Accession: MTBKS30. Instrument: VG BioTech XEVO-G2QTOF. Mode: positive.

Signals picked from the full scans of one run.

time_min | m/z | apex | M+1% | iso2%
3.61 | 919.238 | 1.9e2 | - | -
3.62 | 224.164 | 3.2e2 | - | -
3.62 | 182.981 | 1.5e2 | - | -
3.62 | 197.115 | 1.5e2 | - | -
3.63 | 627.152 | 2.6e2 | - | -
3.63 | 224.169 | 1.6e2 | - | -
3.63 | 110.021 | 2.6e2 | - | -
3.63 | 308.092 | 1.4e2 | - | -
3.63 | 757.224 | 1.4e2 | - | -
3.63 | 356.192 | 3.2e2 | - | -
3.63 | 343.082 | 2.1e2 | - | -
3.63 | 202.946 | 1.4e2 | - | -
3.63 | 517.141 | 1.3e2 | - | -
3.63 | 167.110 | 1.2e2 | - | -
3.64 | 141.954 | 1.2e2 | - | -
3.64 | 163.041 | 3.9e2 | - | -
3.64 | 361.151 | 2.8e2 | - | -
3.65 | 177.113 | 2.7e2 | - | -
3.65 | 190.959 | 1.2e2 | - | -
3.65 | 171.996 | 1.3e2 | - | -
3.65 | 117.089 | 2.2e2 | - | -
3.65 | 378.119 | 2.1e2 | - | -
3.65 | 348.045 | 1.7e2 | - | -
3.65 | 99.078 | 1.2e2 | - | -
3.66 | 443.297 | 3.7e2 | - | -
3.66 | 165.093 | 1.4e2 | - | -
3.66 | 843.256 | 1.3e2 | - | -
3.66 | 199.986 | 1.9e2 | - | -
3.67 | 171.992 | 2.6e2 | - | -
3.67 | 235.178 | 3.9e2 | - | -
3.67 | 235.188 | 2.6e2 | - | -
3.67 | 293.103 | 2.5e2 | - | -
3.67 | 182.985 | 2.1e2 | - | -
3.67 | 113.965 | 1.4e2 | - | -
3.67 | 154.989 | 2.5e2 | - | -
3.67 | 356.200 | 1.7e2 | - | -
3.67 | 167.106 | 1.6e2 | - | -
3.67 | 148.060 | 1.5e2 | - | -
3.68 | 127.076 | 1.9e2 | - | -
3.68 | 144.083 | 1.3e2 | - | -
3.68 | 90.506 | 1.3e2 | - | -
3.68 | 89.507 | 1.6e2 | - | -
3.68 | 165.089 | 1.3e2 | - | -
3.70 | 159.047 | 1.8e2 | - | -
3.70 | 171.996 | 1.8e2 | - | -
3.70 | 181.125 | 1.8e2 | - | -
3.70 | 127.077 | 1.7e2 | - | -
3.70 | 102.034 | 1.3e2 | - | -
3.70 | 167.110 | 1.2e2 | - | -
3.70 | 111.523 | 1.2e2 | - | -
3.70 | 202.950 | 2.0e2 | - | -
3.70 | 147.044 | 1.6e2 | - | -
3.70 | 219.149 | 1.6e2 | - | -
3.70 | 373.071 | 2.0e2 | - | -
3.70 | 843.255 | 1.9e2 | - | -
3.70 | 184.985 | 1.4e2 | - | -
3.70 | 123.081 | 1.2e2 | - | -
3.71 | 163.038 | 3.9e2 | - | -
3.71 | 141.958 | 3.2e2 | - | -
3.71 | 199.986 | 2.9e2 | - | -
3.71 | 549.168 | 1.2e2 | - | -
3.71 | 172.097 | 3.1e2 | - | -
3.71 | 757.221 | 2.0e2 | - | -
3.71 | 171.148 | 1.2e2 | - | -
3.71 | 159.040 | 1.2e2 | - | -
3.71 | 186.958 | 3.1e2 | - | -
3.71 | 128.106 | 2.3e2 | - | -
3.71 | 89.507 | 1.7e2 | - | -
3.71 | 439.170 | 1.5e2 | - | -
3.71 | 183.106 | 1.2e2 | - | -
3.72 | 235.181 | 3.3e2 | - | -
3.72 | 343.081 | 2.2e2 | - | -
3.72 | 179.105 | 1.8e2 | - | -
3.72 | 537.198 | 1.5e2 | - | -
3.72 | 434.215 | 1.4e2 | - | -
3.72 | 199.989 | 1.3e2 | - | -
3.73 | 181.123 | 1.6e2 | - | -
3.73 | 191.140 | 1.3e2 | - | -
3.73 | 293.101 | 3.1e2 | 34 | -
3.73 | 163.112 | 1.3e2 | - | -
3.73 | 147.043 | 1.4e2 | - | -
3.74 | 102.033 | 1.4e2 | - | -
3.74 | 493.590 | 1.2e2 | - | -
3.75 | 130.970 | 3.9e2 | - | -
3.75 | 128.949 | 3.6e2 | - | -
3.75 | 935.246 | 1.7e2 | - | -
3.75 | 158.000 | 1.2e2 | - | -
3.75 | 641.178 | 3.0e2 | - | -
3.75 | 365.128 | 1.6e2 | - | -
3.76 | 225.175 | 1.3e2 | - | -
3.79 | 449.104 | 2.7e2 | - | -
3.79 | 263.149 | 1.8e2 | - | -
3.79 | 259.081 | 1.7e2 | - | -
3.79 | 111.024 | 1.4e2 | - | -
3.79 | 130.049 | 1.7e2 | - | -
3.80 | 197.118 | 2.3e2 | - | -
3.81 | 347.105 | 1.8e2 | - | -
3.81 | 202.955 | 1.5e2 | - | -
3.81 | 293.100 | 2.9e2 | - | -
3.81 | 155.108 | 1.4e2 | - | -
3.82 | 359.170 | 1.2e2 | - | -
3.82 | 112.017 | 2.3e2 | - | -
3.82 | 183.103 | 2.2e2 | - | -
3.82 | 965.283 | 2.1e2 | - | -
3.82 | 171.996 | 1.9e2 | - | -
3.82 | 111.079 | 1.6e2 | - | -
3.82 | 137.096 | 1.2e2 | - | -
3.82 | 158.008 | 1.2e2 | - | -
3.83 | 182.986 | 2.0e2 | - | -
3.83 | 177.058 | 1.2e2 | - | -
3.83 | 934.253 | 3.5e2 | 38 | -
3.83 | 323.115 | 2.0e2 | - | -
3.83 | 154.987 | 1.7e2 | - | -
3.83 | 219.101 | 1.4e2 | - | -
3.83 | 163.038 | 3.8e2 | - | -
3.83 | 156.965 | 1.6e2 | - | -
3.83 | 293.112 | 1.3e2 | - | -
3.83 | 147.046 | 1.3e2 | - | -
3.83 | 139.987 | 1.3e2 | - | -
3.84 | 567.183 | 2.1e2 | - | -
3.84 | 641.160 | 1.9e2 | - | -
3.84 | 964.265 | 2.6e2 | 52 | -
3.84 | 130.049 | 1.4e2 | - | -
3.85 | 158.001 | 2.0e2 | - | -
3.85 | 648.214 | 1.2e2 | - | -
3.85 | 128.951 | 2.9e2 | - | -
3.85 | 167.104 | 1.9e2 | - | -
3.85 | 293.098 | 1.3e2 | - | -
3.86 | 365.130 | 3.1e2 | - | -
3.86 | 148.061 | 2.0e2 | - | -
3.86 | 648.201 | 1.6e2 | - | -
3.86 | 89.506 | 1.4e2 | - | -
3.86 | 167.109 | 1.3e2 | - | -
3.87 | 111.985 | 1.5e2 | - | -
3.87 | 156.968 | 1.4e2 | - | -
3.88 | 123.079 | 1.2e2 | - | -
3.89 | 325.060 | 2.4e2 | - | -
3.89 | 333.044 | 1.4e2 | - | -
3.89 | 519.012 | 1.4e2 | - | -
3.89 | 1274.260 | 1.2e2 | - | -
3.90 | 129.053 | 3.4e2 | - | -
3.90 | 615.168 | 2.2e2 | - | -
3.91 | 650.130 | 2.8e2 | - | -
3.91 | 309.124 | 2.7e2 | - | -
3.91 | 1274.220 | 2.5e2 | 120 | 62
3.91 | 665.076 | 1.8e2 | - | -
3.91 | 308.088 | 1.7e2 | - | -
3.91 | 664.072 | 1.6e2 | - | -
3.91 | 451.118 | 1.4e2 | - | -
3.91 | 85.029 | 1.2e2 | - | -
3.95 | 305.061 | 2.9e2 | - | -
3.95 | 630.124 | 1.9e2 | - | -
3.96 | 649.100 | 2.5e2 | 34 | -
3.96 | 183.097 | 1.2e2 | - | -
3.97 | 130.964 | 2.8e2 | - | -
3.97 | 711.294 | 1.7e2 | - | -
3.99 | 466.117 | 1.9e2 | - | -
3.99 | 181.118 | 1.6e2 | - | -
3.99 | 311.127 | 2.0e2 | - | -
3.99 | 113.964 | 1.6e2 | - | -
4.00 | 323.124 | 1.3e2 | - | -
4.00 | 184.987 | 1.3e2 | - | -
4.01 | 169.087 | 2.2e2 | - | -
4.01 | 714.390 | 1.9e2 | - | -
4.01 | 153.009 | 1.3e2 | - | -
4.02 | 197.120 | 1.5e2 | - | -
4.02 | 226.177 | 2.0e2 | - | -
4.02 | 219.102 | 1.9e2 | - | -
4.02 | 154.990 | 1.7e2 | - | -
4.03 | 158.003 | 2.5e2 | - | -
4.03 | 163.039 | 3.1e2 | - | -
4.03 | 466.095 | 1.2e2 | - | -
4.03 | 171.992 | 1.8e2 | - | -
4.04 | 111.022 | 3.3e2 | - | -
4.04 | 113.963 | 1.6e2 | - | -
4.04 | 130.006 | 1.3e2 | - | -
4.04 | 141.958 | 1.4e2 | - | -
4.04 | 202.952 | 1.4e2 | - | -
4.05 | 182.986 | 2.2e2 | - | -
4.05 | 183.104 | 1.3e2 | - | -
4.05 | 371.145 | 1.2e2 | - | -
4.05 | 116.069 | 2.7e2 | - | -
4.05 | 186.956 | 2.6e2 | - | -
4.05 | 130.967 | 2.2e2 | - | -
4.05 | 466.103 | 2.0e2 | - | -
4.06 | 188.955 | 1.3e2 | - | -
4.06 | 98.982 | 1.2e2 | - | -
4.07 | 171.150 | 1.4e2 | - | -
4.10 | 634.132 | 2.4e2 | - | -
4.10 | 317.555 | 1.2e2 | - | -
4.11 | 209.156 | 1.6e2 | - | -
4.11 | 141.090 | 1.4e2 | - | -
4.11 | 648.091 | 1.2e2 | - | -
4.12 | 181.123 | 1.5e2 | - | -
4.15 | 128.952 | 2.2e2 | - | -
4.15 | 463.119 | 1.7e2 | - | -
4.17 | 503.031 | 2.9e2 | - | -
4.18 | 649.084 | 3.3e2 | - | -
4.18 | 1243.246 | 3.0e2 | - | -
4.18 | 309.120 | 2.7e2 | - | -
4.18 | 502.010 | 1.5e2 | - | -
4.18 | 85.028 | 1.2e2 | - | -
4.20 | 1242.222 | 2.6e2 | - | -
4.23 | 129.055 | 1.7e2 | - | -
4.23 | 337.572 | 1.6e2 | - | -
4.26 | 154.988 | 1.3e2 | - | -
4.27 | 109.101 | 2.2e2 | - | -
4.27 | 171.995 | 1.7e2 | - | -
4.27 | 608.283 | 1.5e2 | - | -
4.28 | 449.121 | 3.8e2 | - | -
4.29 | 169.976 | 3.9e2 | - | -
4.29 | 592.282 | 2.5e2 | - | -
4.29 | 113.964 | 1.5e2 | - | -
4.29 | 199.988 | 1.4e2 | - | -
4.30 | 237.153 | 1.8e2 | - | -
4.30 | 583.222 | 1.5e2 | - | -
4.30 | 255.159 | 2.7e2 | - | -
4.30 | 371.207 | 2.7e2 | - | -
4.30 | 610.297 | 2.0e2 | - | -
4.31 | 841.334 | 2.3e2 | - | -
4.31 | 141.094 | 3.5e2 | - | -
4.31 | 154.990 | 2.2e2 | - | -
4.31 | 181.123 | 1.9e2 | - | -
4.31 | 139.075 | 1.4e2 | - | -
4.31 | 207.065 | 1.3e2 | - | -
4.32 | 611.161 | 2.8e2 | - | -
4.32 | 857.343 | 2.2e2 | - | -
4.32 | 841.348 | 2.2e2 | - | -
4.32 | 610.314 | 2.1e2 | - | -
4.32 | 695.285 | 1.8e2 | - | -
4.32 | 583.231 | 1.4e2 | - | -
4.32 | 213.148 | 1.3e2 | - | -
4.32 | 186.953 | 2.6e2 | - | -
4.32 | 169.979 | 2.5e2 | - | -
4.32 | 102.034 | 1.8e2 | - | -
4.32 | 255.155 | 1.5e2 | - | -
4.33 | 153.127 | 1.4e2 | - | -
4.33 | 179.107 | 1.2e2 | - | -
4.33 | 130.966 | 3.8e2 | - | -
4.33 | 199.983 | 1.9e2 | - | -
4.33 | 195.134 | 1.8e2 | - | -
4.33 | 141.956 | 1.2e2 | - | -
4.34 | 111.519 | 1.2e2 | - | -
4.34 | 141.089 | 3.8e2 | - | -
4.34 | 89.506 | 1.3e2 | - | -
4.34 | 356.152 | 2.6e2 | - | -
4.34 | 197.117 | 2.2e2 | - | -
4.34 | 123.080 | 1.5e2 | - | -
4.35 | 155.105 | 1.5e2 | - | -
4.35 | 487.067 | 1.3e2 | - | -
4.36 | 133.100 | 3.3e2 | - | -
4.36 | 371.205 | 1.8e2 | - | -
4.36 | 595.154 | 3.3e2 | - | -
4.36 | 487.266 | 2.1e2 | - | -
4.36 | 611.167 | 1.4e2 | - | -
4.39 | 171.991 | 2.6e2 | - | -
4.39 | 585.234 | 2.6e2 | 37 | -
4.39 | 469.259 | 3.1e2 | - | -
4.39 | 169.088 | 3.1e2 | - | -
4.40 | 197.114 | 2.0e2 | - | -
4.40 | 356.140 | 1.9e2 | - | -
4.40 | 182.990 | 1.7e2 | - | -
4.41 | 178.084 | 1.4e2 | - | -
4.41 | 225.152 | 1.3e2 | - | -
4.41 | 308.089 | 1.2e2 | - | -
4.41 | 288.064 | 1.6e2 | - | -
4.41 | 450.101 | 1.4e2 | - | -
4.42 | 596.175 | 1.6e2 | - | -
4.42 | 102.033 | 1.2e2 | - | -
4.42 | 141.091 | 3.4e2 | - | -
4.42 | 435.153 | 3.0e2 | - | -
4.42 | 611.158 | 2.6e2 | - | -
4.42 | 435.666 | 1.7e2 | - | -
4.42 | 251.129 | 1.7e2 | - | -
4.42 | 171.989 | 1.3e2 | - | -
4.43 | 188.955 | 1.3e2 | - | -
4.43 | 371.207 | 2.4e2 | - | -
4.43 | 139.988 | 1.7e2 | - | -
4.43 | 236.138 | 1.4e2 | - | -
4.44 | 611.163 | 2.2e2 | - | -
4.44 | 549.151 | 2.0e2 | - | -
4.44 | 141.084 | 1.2e2 | - | -
4.44 | 171.994 | 2.1e2 | - | -
4.44 | 141.958 | 1.4e2 | - | -
4.44 | 148.059 | 1.3e2 | - | -
4.44 | 125.093 | 1.4e2 | - | -
4.45 | 195.135 | 1.7e2 | - | -
4.45 | 111.519 | 1.5e2 | - | -
4.45 | 149.930 | 1.5e2 | - | -
4.45 | 210.157 | 1.5e2 | - | -
4.45 | 169.984 | 1.4e2 | - | -
4.45 | 933.251 | 3.9e2 | - | -
4.45 | 191.146 | 3.4e2 | - | -
4.45 | 154.992 | 2.4e2 | - | -
4.45 | 549.171 | 1.9e2 | - | -
4.45 | 409.169 | 1.6e2 | - | -
4.45 | 153.129 | 1.5e2 | - | -
4.45 | 130.048 | 1.4e2 | - | -
4.45 | 465.104 | 1.3e2 | - | -
4.45 | 287.063 | 3.0e2 | - | -
4.45 | 358.095 | 2.2e2 | - | -
4.45 | 139.112 | 1.5e2 | - | -
4.45 | 113.963 | 1.3e2 | - | -
4.46 | 549.217 | 2.1e2 | - | -
4.46 | 426.150 | 2.0e2 | 56 | -
4.46 | 934.253 | 1.4e2 | - | -
4.46 | 184.988 | 1.2e2 | - | -
4.46 | 158.004 | 1.8e2 | - | -
4.46 | 154.990 | 1.7e2 | - | -
4.46 | 182.983 | 1.7e2 | - | -
4.46 | 592.287 | 1.4e2 | - | -
4.47 | 193.161 | 1.4e2 | - | -
4.47 | 449.120 | 1.6e2 | - | -
4.47 | 169.086 | 1.5e2 | - | -
4.47 | 197.118 | 2.5e2 | - | -
4.47 | 153.128 | 1.8e2 | - | -
4.47 | 211.165 | 1.6e2 | - | -
4.47 | 186.956 | 2.9e2 | - | -
4.47 | 934.277 | 1.3e2 | - | -
4.48 | 137.095 | 1.6e2 | - | -
4.48 | 141.088 | 2.7e2 | - | -
4.48 | 182.989 | 2.0e2 | - | -
4.48 | 303.048 | 1.6e2 | - | -
4.48 | 150.044 | 1.2e2 | - | -
4.48 | 149.042 | 2.8e2 | - | -
4.48 | 611.144 | 1.5e2 | - | -
4.48 | 153.124 | 1.3e2 | - | -
4.49 | 133.100 | 3.5e2 | - | -
4.49 | 287.058 | 2.7e2 | - | -
4.49 | 409.163 | 2.5e2 | - | -
4.49 | 711.287 | 2.0e2 | - | -
4.49 | 365.139 | 1.9e2 | - | -
4.49 | 851.313 | 1.8e2 | - | -
4.49 | 110.020 | 3.3e2 | - | -
4.49 | 199.989 | 2.2e2 | - | -
4.49 | 163.037 | 2.3e2 | - | -
4.49 | 851.297 | 2.0e2 | - | -
4.50 | 112.013 | 1.5e2 | - | -
4.50 | 158.000 | 1.3e2 | - | -
4.50 | 89.504 | 1.2e2 | - | -
4.50 | 711.258 | 2.3e2 | - | -
4.50 | 592.284 | 2.3e2 | - | -
4.50 | 852.292 | 1.2e2 | - | -
4.51 | 147.930 | 1.5e2 | - | -
4.51 | 550.211 | 1.4e2 | - | -
4.51 | 143.106 | 1.2e2 | - | -
4.51 | 171.990 | 2.5e2 | - | -
4.51 | 594.309 | 2.4e2 | 49 | -
4.51 | 141.957 | 1.9e2 | - | -
4.51 | 195.139 | 1.4e2 | - | -
4.51 | 169.973 | 2.1e2 | - | -
4.52 | 594.319 | 3.1e2 | - | -
4.52 | 141.092 | 2.2e2 | - | -
4.52 | 303.046 | 1.7e2 | - | -
4.52 | 184.984 | 1.4e2 | - | -
4.52 | 149.930 | 1.3e2 | - | -
4.52 | 202.948 | 1.2e2 | - | -
4.52 | 381.136 | 1.4e2 | - | -
4.52 | 595.164 | 2.8e2 | - | -
4.52 | 154.992 | 1.9e2 | - | -
4.52 | 549.229 | 1.3e2 | - | -
4.53 | 739.355 | 2.0e2 | - | -
4.53 | 175.147 | 2.8e2 | - | -
4.53 | 209.152 | 1.5e2 | - | -
4.53 | 287.060 | 1.2e2 | - | -
4.54 | 135.117 | 2.7e2 | - | -
4.54 | 163.039 | 2.2e2 | - | -
4.54 | 739.342 | 2.2e2 | - | -
4.54 | 411.175 | 1.3e2 | - | -
4.54 | 112.518 | 1.2e2 | - | -
4.54 | 411.166 | 1.9e2 | - | -
4.54 | 153.131 | 1.2e2 | - | -
4.54 | 137.094 | 1.2e2 | - | -
4.54 | 121.101 | 1.6e2 | - | -
4.54 | 119.085 | 1.4e2 | - | -
4.54 | 578.309 | 1.4e2 | - | -
4.54 | 130.007 | 1.5e2 | - | -
4.54 | 235.169 | 1.4e2 | - | -
4.54 | 583.223 | 1.4e2 | - | -
4.55 | 593.304 | 1.7e2 | - | -
4.55 | 181.121 | 1.3e2 | - | -
4.55 | 141.088 | 2.6e2 | - | -
4.55 | 154.991 | 1.9e2 | - | -
4.55 | 169.086 | 2.2e2 | - | -
4.55 | 365.139 | 1.5e2 | - | -
4.55 | 207.138 | 1.3e2 | - | -
4.55 | 109.102 | 1.3e2 | - | -
4.56 | 169.978 | 3.5e2 | - | -
4.56 | 569.237 | 1.4e2 | - | -
4.56 | 123.115 | 1.2e2 | - | -
4.56 | 551.227 | 3.4e2 | 23 | -
4.56 | 595.162 | 3.0e2 | - | -
4.56 | 625.279 | 1.9e2 | - | -
4.56 | 171.991 | 1.9e2 | - | -
4.56 | 576.307 | 3.6e2 | - | -
4.56 | 287.051 | 2.2e2 | - | -
4.56 | 211.132 | 1.4e2 | - | -
4.59 | 583.218 | 2.8e2 | - | -
4.59 | 567.232 | 1.9e2 | - | -
4.59 | 606.267 | 1.9e2 | - | -
